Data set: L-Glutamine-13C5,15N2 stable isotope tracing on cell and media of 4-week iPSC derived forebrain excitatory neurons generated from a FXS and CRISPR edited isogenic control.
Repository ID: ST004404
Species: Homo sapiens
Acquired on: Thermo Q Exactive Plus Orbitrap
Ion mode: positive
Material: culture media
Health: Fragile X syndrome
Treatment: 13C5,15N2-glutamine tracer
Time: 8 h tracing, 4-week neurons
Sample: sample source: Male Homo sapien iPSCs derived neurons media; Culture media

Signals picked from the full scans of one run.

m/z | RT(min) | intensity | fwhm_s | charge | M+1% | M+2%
487.213 | 12.25 | 6.6e4 | 20 | - | - | -
600.283 | 12.25 | 5.1e4 | 43 | - | - | -
182.081 | 12.25 | 4.9e4 | 13 | - | - | -
150.066 | 12.25 | 4.7e4 | 10 | - | - | -
84.081 | 12.27 | 9.8e5 | 6 | - | - | -
177.102 | 12.27 | 1.0e5 | 40 | - | - | -
135.117 | 12.27 | 4.9e4 | 9 | - | - | -
235.181 | 12.27 | 4.7e4 | 45 | - | - | -
233.149 | 12.29 | 1.9e5 | 20 | - | - | -
340.268 | 12.29 | 5.0e4 | 51 | - | - | -
413.213 | 12.32 | 8.8e4 | 20 | - | - | -
486.000 | 12.32 | 8.0e4 | 23 | - | - | -
168.069 | 12.32 | 5.6e4 | 12 | - | - | -
309.166 | 12.32 | 5.5e4 | 14 | - | - | -
205.086 | 12.32 | 4.6e4 | 23 | - | - | -
365.105 | 12.34 | 1.3e5 | 120 | - | - | -
442.023 | 12.34 | 7.3e4 | 17 | - | - | -
388.181 | 12.34 | 6.5e4 | 26 | - | - | -
128.144 | 12.34 | 6.5e4 | 221 | - | - | -
195.088 | 12.34 | 6.1e4 | 53 | - | - | -
167.154 | 12.34 | 5.2e4 | 30 | - | - | -
407.055 | 12.37 | 8.9e4 | 22 | - | - | -
400.244 | 12.37 | 6.6e4 | 13 | - | - | -
314.269 | 12.37 | 6.2e4 | 301 | - | - | -
184.133 | 12.37 | 6.0e4 | 82 | - | - | -
464.004 | 12.37 | 6.0e4 | 23 | - | - | -
129.055 | 12.37 | 4.7e4 | 9 | - | - | -
75.064 | 12.37 | 4.4e4 | 13 | - | - | -
147.076 | 12.37 | 3.5e4 | 10 | - | - | -
303.202 | 12.39 | 1.3e5 | 20 | - | - | -
247.178 | 12.39 | 9.8e4 | 14 | - | - | -
212.105 | 12.39 | 7.4e4 | 16 | - | - | -
709.091 | 12.39 | 7.4e4 | 13 | - | - | -
349.075 | 12.39 | 6.2e4 | 13 | - | - | -
429.279 | 12.39 | 5.8e4 | 40 | - | - | -
133.086 | 12.42 | 4.8e4 | 39 | - | - | -
286.958 | 12.42 | 4.7e4 | 17 | - | - | -
185.165 | 12.42 | 3.6e4 | 19 | - | - | -
160.116 | 12.42 | 3.3e4 | 19 | - | - | -
360.033 | 12.44 | 8.2e5 | 14 | 1 | 14 | 8
96.081 | 12.44 | 8.1e5 | 20 | - | - | -
665.129 | 12.44 | 5.2e5 | 12 | 1 | 26 | -
258.061 | 12.44 | 2.1e5 | 13 | - | - | -
147.106 | 12.44 | 1.1e5 | 13 | - | - | -
325.087 | 12.44 | 1.0e5 | 13 | - | - | -
212.085 | 12.44 | 8.1e4 | 27 | - | - | -
281.164 | 12.44 | 6.5e4 | 32 | - | - | -
565.167 | 12.44 | 6.3e4 | 12 | - | - | -
193.108 | 12.44 | 5.3e4 | 22 | - | - | -
129.102 | 12.46 | 7.0e5 | 25 | - | - | -
468.182 | 12.46 | 4.1e5 | 12 | 1 | 19 | -
276.071 | 12.46 | 3.9e5 | 13 | - | - | -
286.056 | 12.46 | 2.9e5 | 14 | - | - | -
194.085 | 12.46 | 2.8e5 | 192 | - | - | -
687.111 | 12.46 | 2.5e5 | 13 | 1 | 28 | -
194.045 | 12.46 | 2.4e5 | 13 | - | - | -
212.055 | 12.46 | 2.2e5 | 12 | - | - | -
555.147 | 12.46 | 1.7e5 | 16 | - | - | -
388.022 | 12.46 | 1.3e5 | 22 | - | - | -
327.094 | 12.46 | 9.5e4 | 12 | - | - | -
280.169 | 12.46 | 9.0e4 | 20 | - | - | -
490.151 | 12.46 | 8.6e4 | 9 | - | - | -
401.050 | 12.46 | 7.3e4 | 20 | - | - | -
240.050 | 12.46 | 7.0e4 | 12 | - | - | -
260.072 | 12.46 | 6.5e4 | 64 | - | - | -
122.060 | 12.46 | 6.1e4 | 97 | - | - | -
209.154 | 12.46 | 5.6e4 | 117 | - | - | -
258.110 | 12.46 | 5.1e4 | 16 | - | - | -
113.060 | 12.46 | 4.9e4 | 17 | - | - | -
123.081 | 12.46 | 4.7e4 | 54 | - | - | -
114.105 | 12.46 | 4.6e4 | 16 | - | - | -
162.113 | 12.46 | 3.7e4 | 17 | - | - | -
153.133 | 12.49 | 8.9e5 | 17 | - | - | -
104.071 | 12.49 | 5.5e5 | 237 | - | - | -
366.041 | 12.49 | 5.3e5 | 23 | - | - | -
385.073 | 12.49 | 1.8e5 | 19 | 1 | 25 | -
173.129 | 12.49 | 1.5e5 | 17 | - | - | -
464.019 | 12.49 | 9.3e4 | 26 | - | - | -
198.124 | 12.49 | 8.7e4 | 114 | - | - | -
310.216 | 12.49 | 6.7e4 | 27 | - | - | -
111.044 | 12.49 | 5.9e4 | 120 | - | - | -
168.069 | 12.49 | 5.8e4 | 12 | - | - | -
127.062 | 12.49 | 5.6e4 | 20 | - | - | -
115.070 | 12.49 | 4.8e4 | 17 | - | - | -
195.138 | 12.49 | 4.7e4 | 25 | - | - | -
146.165 | 12.51 | 7.2e5 | 10 | - | - | -
191.103 | 12.51 | 6.9e5 | 19 | 1 | 8 | -
89.098 | 12.51 | 2.4e5 | 19 | - | - | -
148.110 | 12.51 | 1.4e5 | 17 | - | - | -
300.195 | 12.51 | 4.1e4 | 7 | - | - | -
197.123 | 12.51 | 3.7e4 | 10 | - | - | -
368.221 | 12.54 | 4.9e5 | 17 | 1 | 15 | -
136.107 | 12.54 | 4.8e5 | 20 | - | - | -
382.015 | 12.54 | 1.0e5 | 23 | - | - | -
159.076 | 12.54 | 6.2e4 | 26 | - | - | -
212.087 | 12.54 | 5.7e4 | 9 | - | - | -
149.096 | 12.54 | 5.4e4 | 12 | - | - | -
213.094 | 12.54 | 5.0e4 | 35 | - | - | -
147.107 | 12.56 | 1.2e5 | 12 | - | - | -
212.165 | 12.56 | 5.0e4 | 19 | - | - | -
179.118 | 12.56 | 3.7e4 | 14 | - | - | -
358.200 | 12.58 | 4.8e5 | 14 | 1 | 18 | -
221.150 | 12.58 | 1.0e5 | 27 | - | - | -
75.094 | 12.58 | 5.8e4 | 13 | - | - | -
315.188 | 12.58 | 4.2e4 | 7 | - | - | -
105.034 | 12.58 | 3.9e4 | 19 | - | - | -
235.181 | 12.58 | 3.7e4 | 13 | - | - | -
194.154 | 12.58 | 3.2e4 | 15 | - | - | -
191.077 | 12.61 | 3.9e5 | 17 | - | - | -
169.095 | 12.61 | 2.6e5 | 15 | - | - | -
271.143 | 12.61 | 7.4e4 | 16 | - | - | -
178.035 | 12.61 | 4.6e4 | 61 | - | - | -
327.009 | 12.61 | 3.3e4 | 13 | - | - | -
320.218 | 12.63 | 5.4e5 | 39 | 1 | 17 | -
250.051 | 12.63 | 1.7e5 | 27 | - | - | -
289.053 | 12.63 | 9.2e4 | 13 | - | - | -
210.109 | 12.63 | 9.1e4 | 27 | - | - | -
251.135 | 12.63 | 8.0e4 | 26 | - | - | -
311.035 | 12.63 | 7.7e4 | 20 | - | - | -
289.041 | 12.63 | 6.9e4 | 17 | - | - | -
249.067 | 12.63 | 6.5e4 | 19 | - | - | -
267.113 | 12.63 | 5.3e4 | 7 | - | - | -
123.117 | 12.63 | 4.0e4 | 26 | - | - | -
233.124 | 12.66 | 1.5e5 | 13 | - | - | -
231.069 | 12.66 | 9.7e4 | 20 | - | - | -
106.053 | 12.66 | 5.7e4 | 98 | - | - | -
107.071 | 12.66 | 4.0e4 | 17 | - | - | -
209.075 | 12.68 | 1.4e5 | 23 | - | - | -
267.059 | 12.68 | 7.4e4 | 25 | - | - | -
74.099 | 12.68 | 6.0e4 | 7 | - | - | -
75.064 | 12.68 | 4.3e4 | 6 | - | - | -
311.023 | 12.68 | 3.5e4 | 12 | - | - | -
297.242 | 12.70 | 4.7e4 | 20 | - | - | -
262.907 | 12.73 | 1.5e5 | 26 | - | - | -
215.158 | 12.73 | 4.5e4 | 10 | - | - | -
300.891 | 12.75 | 8.1e4 | 20 | - | - | -
280.984 | 12.75 | 5.3e4 | 20 | - | - | -
340.884 | 12.75 | 5.3e4 | 22 | - | - | -
279.101 | 12.75 | 4.4e4 | 25 | - | - | -
97.065 | 12.75 | 4.2e4 | 14 | - | - | -
142.948 | 12.78 | 5.5e5 | 213 | - | - | -
300.983 | 12.78 | 5.4e4 | 16 | - | - | -
182.024 | 12.78 | 4.7e4 | 19 | - | - | -
322.873 | 12.78 | 4.6e4 | 13 | - | - | -
197.092 | 12.78 | 4.1e4 | 7 | - | - | -
163.033 | 12.78 | 4.1e4 | 17 | - | - | -
302.966 | 12.78 | 3.8e4 | 9 | - | - | -
158.922 | 12.80 | 6.9e4 | 117 | - | - | -
281.939 | 12.80 | 3.9e4 | 12 | - | - | -
183.975 | 12.83 | 1.4e5 | 211 | - | - | -
203.007 | 12.85 | 2.9e5 | 171 | - | - | -
284.889 | 12.85 | 4.5e4 | 17 | - | - | -
508.002 | 12.85 | 4.1e4 | 7 | - | - | -
244.033 | 12.87 | 4.8e4 | 17 | - | - | -
272.186 | 12.87 | 4.5e4 | 23 | - | - | -
200.128 | 12.87 | 3.7e4 | 13 | - | - | -
136.950 | 12.87 | 3.4e4 | 9 | - | - | -
70.066 | 12.90 | 3.8e5 | 6 | - | - | -
175.110 | 12.90 | 2.4e5 | 14 | - | - | -
175.107 | 12.90 | 1.3e5 | 25 | - | - | -
204.923 | 12.90 | 4.2e4 | 12 | - | - | -
195.138 | 12.90 | 4.0e4 | 14 | - | - | -
85.040 | 12.90 | 4.0e4 | 17 | - | - | -
133.101 | 12.90 | 3.9e4 | 14 | - | - | -
126.078 | 12.90 | 3.5e4 | 16 | - | - | -
213.075 | 12.92 | 7.7e4 | 23 | - | - | -
168.113 | 12.92 | 6.6e4 | 48 | - | - | -
383.217 | 12.92 | 4.5e4 | 10 | - | - | -
183.102 | 12.92 | 4.5e4 | 27 | - | - | -
151.035 | 12.92 | 4.0e4 | 39 | - | - | -
198.149 | 12.92 | 3.4e4 | 16 | - | - | -
236.899 | 12.92 | 3.2e4 | 20 | - | - | -
237.081 | 12.95 | 9.8e4 | 22 | - | - | -
179.090 | 12.95 | 7.4e4 | 22 | - | - | -
177.126 | 12.95 | 5.3e4 | 17 | - | - | -
286.958 | 12.95 | 3.8e4 | 19 | - | - | -
171.077 | 12.95 | 3.5e4 | 16 | - | - | -
219.109 | 12.97 | 4.0e5 | 23 | - | - | -
180.136 | 12.97 | 2.7e5 | 25 | - | - | -
295.078 | 12.97 | 6.9e4 | 22 | - | - | -
212.212 | 12.97 | 6.1e4 | 35 | - | - | -
126.103 | 12.97 | 5.7e4 | 149 | - | - | -
205.004 | 12.97 | 4.6e4 | 26 | - | - | -
197.101 | 12.99 | 8.9e5 | 22 | 1 | 9 | -
104.107 | 12.99 | 8.0e5 | 14 | 1 | 6 | -
386.207 | 12.99 | 5.8e5 | 17 | 1 | 13 | -
219.083 | 12.99 | 3.4e5 | 22 | - | - | -
140.082 | 12.99 | 2.8e5 | 52 | - | - | -
203.121 | 12.99 | 9.3e4 | 25 | - | - | -
317.047 | 12.99 | 6.7e4 | 19 | - | - | -
186.196 | 12.99 | 6.5e4 | 51 | - | - | -
235.057 | 12.99 | 5.2e4 | 16 | - | - | -
112.040 | 12.99 | 4.9e4 | 19 | - | - | -
115.070 | 12.99 | 4.8e4 | 16 | - | - | -
371.212 | 12.99 | 4.4e4 | 9 | - | - | -
142.061 | 12.99 | 3.7e4 | 19 | - | - | -
176.116 | 13.02 | 7.5e5 | 25 | - | - | -
130.098 | 13.02 | 5.5e5 | 26 | - | - | -
158.092 | 13.02 | 5.2e5 | 26 | 1 | 8 | -
396.227 | 13.02 | 1.6e5 | 22 | - | - | -
